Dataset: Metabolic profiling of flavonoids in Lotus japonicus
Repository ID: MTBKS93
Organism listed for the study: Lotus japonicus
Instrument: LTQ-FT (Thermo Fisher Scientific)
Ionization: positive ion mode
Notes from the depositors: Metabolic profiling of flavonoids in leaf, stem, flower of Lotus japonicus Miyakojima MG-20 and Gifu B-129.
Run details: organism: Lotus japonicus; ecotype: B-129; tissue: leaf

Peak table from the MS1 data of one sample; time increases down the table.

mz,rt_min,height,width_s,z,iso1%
983.506,36.10,1.7e4,13,2,93
839.091,36.11,6.0e4,5,-,-
1127.334,36.12,2.4e4,12,-,-
932.207,36.12,2.3e4,3,-,-
983.758,36.12,2.2e4,8,-,-
839.489,36.14,4.8e4,9,-,-
762.899,36.14,2.4e4,12,-,-
1048.858,36.14,2.1e4,11,-,-
1125.609,36.15,1.1e5,5,-,-
839.786,36.15,3.2e4,3,-,-
266.232,36.17,3.6e4,5,-,-
839.188,36.17,3.3e4,16,2,60
763.174,36.18,5.2e4,5,-,-
762.990,36.20,3.2e4,4,-,-
1048.984,36.20,2.0e4,7,-,-
266.232,36.21,3.5e4,5,-,-
932.656,36.22,3.9e4,6,-,-
327.107,36.23,2.7e4,3,-,-
763.352,36.24,3.7e4,4,-,-
839.389,36.25,4.0e4,17,-,-
1198.553,36.25,3.1e4,8,-,-
249.206,36.26,3.9e4,12,-,-
839.589,36.26,2.2e4,7,-,-
378.035,36.28,7.7e4,15,-,-
594.182,36.28,1.9e4,19,-,-
492.244,36.29,8.3e4,12,1,27
319.078,36.29,3.1e4,3,-,-
624.192,36.29,2.5e4,17,-,-
677.167,36.30,3.1e4,9,-,-
314.123,36.31,9.2e4,4,-,-
344.134,36.31,8.5e4,5,-,-
349.089,36.31,4.5e4,4,1,17
550.849,36.31,2.2e4,71,-,-
675.189,36.32,6.4e4,9,1,37
497.199,36.32,3.9e4,11,-,-
249.206,36.32,3.5e4,6,1,18
715.121,36.32,2.3e4,10,-,-
746.236,36.32,2.1e4,8,2,59
670.234,36.32,1.9e4,10,-,-
1048.859,36.32,1.8e4,6,-,-
297.097,36.32,1.6e4,5,-,-
706.118,36.32,1.6e4,10,-,-
831.735,36.34,2.9e4,4,-,-
335.052,36.34,2.5e4,5,-,-
315.127,36.34,2.0e4,4,-,-
1017.253,36.34,1.7e4,10,-,-
344.134,36.35,9.7e4,5,1,24
672.181,36.35,5.5e4,8,2,65
707.127,36.35,2.9e4,10,-,-
697.172,36.35,2.7e4,6,-,-
365.063,36.35,1.7e4,11,-,-
304.641,36.35,1.6e4,12,-,-
335.052,36.37,3.3e4,3,-,-
987.243,36.37,3.2e4,13,-,-
1033.227,36.37,2.7e4,7,1,43
1003.216,36.37,2.5e4,11,-,-
609.269,36.37,2.3e4,6,-,-
835.231,36.37,1.6e4,7,-,-
717.117,36.38,1.8e4,8,-,-
657.176,36.38,1.0e5,9,2,69
805.220,36.38,3.0e4,9,2,77
1019.266,36.38,2.7e4,9,1,53
561.832,36.38,2.6e4,456,-,-
935.380,36.38,2.0e4,15,-,-
320.082,36.38,1.8e4,5,-,-
1011.211,36.38,1.6e4,14,-,-
731.230,36.39,2.0e4,9,-,-
1127.688,36.39,1.7e4,5,-,-
328.111,36.40,4.9e4,6,-,-
640.224,36.40,4.5e4,14,1,32
820.226,36.40,3.3e4,8,2,97
479.120,36.40,3.0e4,9,-,-
315.127,36.40,2.9e4,4,-,-
645.165,36.40,2.3e4,13,-,-
647.155,36.40,1.9e4,11,-,-
379.039,36.41,5.0e4,3,-,-
642.170,36.42,9.9e4,9,2,61
790.215,36.42,3.1e4,8,2,78
494.126,36.42,2.4e4,12,-,-
988.247,36.42,1.6e4,11,-,-
610.213,36.43,5.4e4,11,-,-
677.116,36.43,5.3e4,13,-,-
685.110,36.43,4.6e4,13,1,34
266.232,36.43,3.5e4,12,-,-
661.145,36.43,2.2e4,14,-,-
981.201,36.43,2.0e4,10,-,-
616.172,36.45,3.4e4,11,1,25
320.082,36.45,1.9e4,8,-,-
304.640,36.45,1.8e4,14,-,-
659.094,36.46,3.7e4,7,-,-
298.100,36.46,2.5e4,4,-,-
676.108,36.46,2.0e4,13,-,-
958.237,36.46,2.0e4,9,-,-
611.216,36.46,1.8e4,11,-,-
627.165,36.48,7.8e4,8,2,60
1027.365,36.48,4.4e4,11,1,49
973.206,36.48,2.1e4,13,1,69
647.106,36.49,8.6e4,8,1,30
655.100,36.49,4.3e4,7,-,-
957.233,36.49,3.7e4,13,-,-
464.115,36.49,2.4e4,6,-,-
657.097,36.49,2.2e4,10,-,-
775.209,36.49,2.1e4,6,2,101
271.188,36.49,1.7e4,6,-,-
646.098,36.49,1.7e4,6,-,-
927.223,36.51,5.5e4,6,1,41
612.160,36.51,4.2e4,6,2,57
249.206,36.51,3.1e4,7,-,-
617.144,36.51,2.1e4,5,-,-
615.155,36.51,2.1e4,8,-,-
594.182,36.51,1.6e4,6,-,-
631.134,36.52,4.8e4,6,1,25
889.532,36.52,2.9e4,5,-,-
1101.655,36.52,2.3e4,7,-,-
897.242,36.54,8.6e4,11,1,45
378.035,36.54,8.0e4,12,-,-
1209.297,36.54,5.2e4,4,1,54
889.615,36.54,3.3e4,3,-,-
271.188,36.54,1.9e4,4,-,-
1139.602,36.55,2.4e4,3,-,-
929.179,36.55,1.6e4,5,-,-
1219.247,36.55,1.6e4,5,-,-
1466.392,36.57,2.6e4,5,-,-
762.599,36.57,2.3e4,3,-,-
249.206,36.59,3.8e4,6,-,-
216.556,36.59,1.9e4,5,-,-
815.990,36.59,1.9e4,5,-,-
1158.338,36.60,7.7e4,21,-,-
601.139,36.61,9.6e4,4,-,-
579.133,36.62,2.0e4,12,-,-
726.214,36.62,1.8e4,12,-,-
434.116,36.63,6.1e4,16,-,-
362.615,36.63,3.5e4,16,2,35
1017.345,36.63,3.2e4,13,-,-
763.031,36.64,3.4e4,11,-,-
1119.686,36.64,2.1e4,6,-,-
711.762,36.65,3.7e4,6,-,-
377.041,36.65,2.3e4,18,-,-
266.232,36.65,2.3e4,4,-,-
290.587,36.65,2.1e4,12,-,-
871.287,36.66,8.5e4,14,1,43
889.699,36.66,4.5e4,6,-,-
727.235,36.66,3.5e4,14,-,-
297.097,36.66,3.2e4,4,-,-
667.527,36.66,2.9e4,4,-,-
362.611,36.66,1.8e4,11,2,69
601.136,36.67,7.2e4,4,-,-
378.035,36.68,9.2e4,6,-,-
271.188,36.68,2.0e4,10,-,-
762.887,36.69,5.5e4,11,-,-
712.162,36.69,4.0e4,6,-,-
579.198,36.69,2.8e4,21,-,-
762.457,36.69,2.3e4,6,-,-
617.127,36.69,2.2e4,18,-,-
235.180,36.69,1.7e4,3,-,-
711.961,36.71,4.0e4,5,-,-
711.894,36.71,3.9e4,17,-,-
602.156,36.71,2.6e4,30,-,-
1018.348,36.71,2.4e4,8,-,-
889.783,36.72,3.1e4,6,-,-
379.039,36.73,3.0e4,6,-,-
1176.267,36.73,2.3e4,3,-,-
821.416,36.74,6.2e4,7,-,-
711.827,36.74,3.5e4,11,-,-
667.402,36.74,3.1e4,8,-,-
762.529,36.74,2.9e4,11,-,-
762.958,36.74,2.8e4,11,-,-
1303.393,36.74,2.1e4,16,-,-
1163.403,36.74,2.0e4,11,-,-
762.816,36.75,9.0e4,4,-,-
821.107,36.75,3.9e4,7,-,-
667.590,36.75,3.7e4,4,-,-
266.232,36.75,3.6e4,11,-,-
1159.341,36.75,3.0e4,21,-,-
889.867,36.75,2.4e4,8,-,-
434.107,36.76,9.6e4,4,-,-
1157.286,36.76,3.5e4,7,-,-
235.180,36.77,1.8e4,5,-,-
816.985,36.78,6.0e4,19,1,33
762.672,36.78,5.6e4,12,-,-
762.743,36.78,4.9e4,5,-,-
712.028,36.78,3.0e4,17,-,-
889.616,36.78,2.9e4,11,-,-
1195.290,36.78,2.5e4,17,1,56
815.991,36.78,1.8e4,12,-,-
1176.308,36.80,7.0e4,9,2,125
821.184,36.80,6.3e4,9,-,-
249.206,36.80,4.1e4,8,1,23
1465.390,36.80,4.1e4,8,2,129
711.961,36.80,2.8e4,11,-,-
812.991,36.80,2.7e4,13,-,-
821.030,36.80,2.6e4,11,-,-
821.492,36.81,4.4e4,11,-,-
887.226,36.82,1.1e5,10,2,81
814.988,36.82,5.8e4,37,-,-
762.600,36.82,5.1e4,5,-,-
821.262,36.82,4.7e4,20,-,-
1219.248,36.82,2.7e4,10,1,61
589.660,36.82,2.4e4,23,2,65
762.456,36.82,2.0e4,4,-,-
